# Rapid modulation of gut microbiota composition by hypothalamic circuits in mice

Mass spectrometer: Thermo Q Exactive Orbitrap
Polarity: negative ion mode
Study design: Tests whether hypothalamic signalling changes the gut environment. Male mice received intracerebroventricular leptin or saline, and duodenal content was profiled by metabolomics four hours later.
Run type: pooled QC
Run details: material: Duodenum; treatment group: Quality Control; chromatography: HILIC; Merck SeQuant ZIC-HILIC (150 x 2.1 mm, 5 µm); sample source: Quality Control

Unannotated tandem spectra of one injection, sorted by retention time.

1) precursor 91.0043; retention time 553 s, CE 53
strong (>30%): 52.7616 53.5957 55.1887 68.1690 82.1550

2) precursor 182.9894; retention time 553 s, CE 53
strong (>30%): 68.9958
medium (5-30%): 112.9870

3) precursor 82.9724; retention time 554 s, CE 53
strong (>30%): 67.0023 74.0596 78.9523

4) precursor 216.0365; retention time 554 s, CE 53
strong (>30%): 91.9907 142.0275 178.0040 216.0368

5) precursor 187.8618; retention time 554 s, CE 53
strong (>30%): 61.9883 141.8694 159.8799
medium (5-30%): 187.8625

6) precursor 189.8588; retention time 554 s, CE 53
strong (>30%): 61.9883 143.8662 161.8769

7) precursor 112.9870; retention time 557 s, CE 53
strong (>30%): 68.9958

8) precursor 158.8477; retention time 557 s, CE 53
strong (>30%): 158.8479
medium (5-30%): 52.9025 54.9758 68.9957

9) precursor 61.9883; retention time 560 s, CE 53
strong (>30%): 61.9883

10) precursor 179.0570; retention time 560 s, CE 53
strong (>30%): 59.0138 62.9954 84.6569 101.7361

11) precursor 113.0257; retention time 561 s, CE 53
strong (>30%): 68.9958

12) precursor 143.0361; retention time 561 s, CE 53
strong (>30%): 62.4904 67.7341 67.7841 82.4496 91.9910 137.7006 139.4549

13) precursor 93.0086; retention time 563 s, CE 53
strong (>30%): 65.0147 65.9984 93.0102

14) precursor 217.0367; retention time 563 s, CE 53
strong (>30%): 61.9883 91.9924 124.8927

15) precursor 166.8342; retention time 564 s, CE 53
strong (>30%): 68.9959 166.8346
medium (5-30%): 91.9888 91.9943 92.0431 101.9197

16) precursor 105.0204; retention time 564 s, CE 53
strong (>30%): 59.0138 72.9934 105.0207
medium (5-30%): 55.9334 75.0092

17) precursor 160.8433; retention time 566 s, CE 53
strong (>30%): 160.8434
weak (<5%): 71.0142 91.9910 115.8879

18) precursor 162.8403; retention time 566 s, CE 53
strong (>30%): 162.8404
weak (<5%): 91.9914

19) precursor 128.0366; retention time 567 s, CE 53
strong (>30%): 128.0366
medium (5-30%): 50.0819 50.3856 51.5158 57.2147 66.9507 72.2799 75.5928 89.8388 91.9916 100.4186

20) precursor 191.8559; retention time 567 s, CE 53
strong (>30%): 61.9883 145.8637 163.8740
medium (5-30%): 91.9920 156.9171

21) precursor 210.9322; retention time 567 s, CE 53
strong (>30%): 68.9960 87.0094 89.0156 154.9489

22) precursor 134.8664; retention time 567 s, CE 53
strong (>30%): 134.8668
medium (5-30%): 65.0144 89.0250 92.0261
weak (<5%): 50.0700

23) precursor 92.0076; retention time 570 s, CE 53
strong (>30%): 71.2053 77.1219

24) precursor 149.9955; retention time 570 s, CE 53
strong (>30%): 91.9921 106.0051 149.9959
medium (5-30%): 58.9689 73.9750 143.9178

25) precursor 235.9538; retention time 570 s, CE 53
strong (>30%): 61.9883

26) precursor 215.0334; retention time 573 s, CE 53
strong (>30%): 61.9883 122.8957
medium (5-30%): 51.0799 52.9139 66.0317 91.9922 132.0123 215.0332

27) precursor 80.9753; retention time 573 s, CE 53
strong (>30%): 52.5932 70.2701

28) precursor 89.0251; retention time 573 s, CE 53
strong (>30%): 89.0251
medium (5-30%): 71.0141
weak (<5%): 60.9934 67.0275

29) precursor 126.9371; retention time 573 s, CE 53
strong (>30%): 82.9466
medium (5-30%): 50.9989 52.0607 96.1183

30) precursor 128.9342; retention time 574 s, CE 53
strong (>30%): 84.9436
medium (5-30%): 73.9315 91.9924 117.9797
